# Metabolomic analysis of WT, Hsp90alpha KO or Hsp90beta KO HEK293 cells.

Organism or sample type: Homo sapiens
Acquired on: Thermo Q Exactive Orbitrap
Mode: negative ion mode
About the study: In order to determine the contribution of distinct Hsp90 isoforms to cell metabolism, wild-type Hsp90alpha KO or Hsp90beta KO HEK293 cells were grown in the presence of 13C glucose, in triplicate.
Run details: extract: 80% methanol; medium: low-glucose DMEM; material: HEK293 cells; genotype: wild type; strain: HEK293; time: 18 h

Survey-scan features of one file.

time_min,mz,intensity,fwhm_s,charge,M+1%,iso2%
9.82,339.142,1.2e5,13,-,-,-
9.82,132.030,1.2e5,19,-,-,-
9.82,273.120,8.6e4,14,-,-,-
9.82,287.076,8.4e4,12,-,-,-
9.82,216.028,8.1e4,13,-,-,-
9.82,179.046,7.4e4,108,-,-,-
9.82,201.057,6.5e4,16,-,-,-
9.82,329.040,6.0e4,11,-,-,-
9.82,329.139,5.3e4,8,-,-,-
9.82,259.105,5.2e4,7,-,-,-
9.82,442.137,5.2e4,8,-,-,-
9.84,155.059,3.2e5,14,-,-,-
9.84,184.073,2.7e5,39,-,-,-
9.84,321.113,1.8e5,13,-,-,-
9.84,335.077,1.4e5,13,-,-,-
9.84,274.124,1.2e5,11,-,-,-
9.84,244.094,8.7e4,17,-,-,-
9.84,238.010,7.6e4,12,-,-,-
9.84,110.072,6.4e4,12,-,-,-
9.84,172.062,4.7e4,6,-,-,-
9.86,161.046,3.7e5,41,-,-,-
9.86,176.010,3.6e5,12,-,-,-
9.86,105.038,3.5e5,39,-,-,-
9.86,118.057,2.5e5,13,-,-,-
9.86,136.052,2.3e5,18,-,-,-
9.86,412.142,1.7e5,12,-,-,-
9.86,394.114,1.3e5,11,-,-,-
9.86,111.009,1.3e5,147,-,-,-
9.86,231.082,1.2e5,36,-,-,-
9.86,400.131,1.1e5,8,-,-,-
9.86,118.086,1.1e5,12,-,-,-
9.86,221.025,1.0e5,76,-,-,-
9.86,448.154,8.3e4,10,-,-,-
9.86,275.065,8.3e4,10,-,-,-
9.86,325.127,7.1e4,10,-,-,-
9.86,203.029,7.0e4,14,-,-,-
9.86,310.135,6.3e4,12,-,-,-
9.86,436.142,5.8e4,7,-,-,-
9.86,99.045,5.0e4,20,-,-,-
9.86,268.104,4.9e4,10,-,-,-
9.86,182.046,4.7e4,17,-,-,-
9.86,73.012,4.7e4,8,-,-,-
9.88,212.021,2.4e5,12,-,-,-
9.88,341.094,1.2e5,8,-,-,-
9.88,292.069,1.1e5,14,-,-,-
9.88,148.044,9.5e4,24,-,-,-
9.88,283.053,9.2e4,11,-,-,-
9.88,91.031,8.4e4,12,-,-,-
9.88,225.062,7.6e4,39,-,-,-
9.88,214.018,7.5e4,13,-,-,-
9.88,158.044,5.9e4,16,-,-,-
9.88,140.072,5.5e4,18,-,-,-
9.88,104.404,5.3e4,12,-,-,-
9.88,249.857,5.0e4,10,-,-,-
9.88,148.052,4.8e4,12,-,-,-
9.88,365.051,4.7e4,8,-,-,-
9.88,217.058,4.5e4,13,-,-,-
9.90,236.065,2.3e5,12,-,-,-
9.90,276.040,1.5e5,17,-,-,-
9.90,178.007,1.3e5,12,-,-,-
9.90,315.093,7.9e4,14,-,-,-
9.90,282.057,7.7e4,11,-,-,-
9.90,398.094,6.9e4,5,-,-,-
9.90,135.025,6.8e4,8,-,-,-
9.90,274.021,6.0e4,10,-,-,-
9.90,252.039,5.5e4,10,-,-,-
9.90,277.033,4.7e4,7,-,-,-
9.90,213.150,4.1e4,13,-,-,-
9.90,149.994,3.8e4,24,-,-,-
9.90,239.082,2.9e4,7,-,-,-
9.92,386.083,1.1e5,8,-,-,-
9.92,118.084,8.1e4,19,-,-,-
9.92,422.095,7.1e4,7,-,-,-
9.92,290.062,5.1e4,6,-,-,-
9.92,182.021,4.8e4,14,-,-,-
9.92,181.026,4.4e4,17,-,-,-
9.92,178.072,3.9e4,10,-,-,-
9.94,285.064,3.6e5,8,-,-,-
9.94,261.064,2.7e5,8,-,-,-
9.94,191.067,1.5e5,12,-,-,-
9.94,332.111,1.0e5,12,-,-,-
9.94,293.093,6.8e4,6,-,-,-
9.94,319.100,6.0e4,16,-,-,-
9.94,331.056,5.3e4,6,-,-,-
9.94,233.068,4.7e4,17,-,-,-
9.94,130.015,3.8e4,30,-,-,-
9.94,162.982,3.7e4,108,-,-,-
9.94,171.041,3.6e4,8,-,-,-
9.96,248.053,3.3e5,11,-,-,-
9.96,251.063,3.0e5,8,-,-,-
9.96,376.045,1.4e5,6,-,-,-
9.96,303.002,7.7e4,8,-,-,-
9.96,327.046,7.1e4,7,-,-,-
9.96,296.092,6.3e4,7,-,-,-
9.96,227.087,6.0e4,20,-,-,-
9.96,326.091,5.9e4,10,-,-,-
9.96,133.052,5.9e4,20,-,-,-
9.96,215.092,4.4e4,13,-,-,-
9.96,178.051,4.2e4,6,-,-,-
9.98,496.179,3.4e5,8,1,23,-
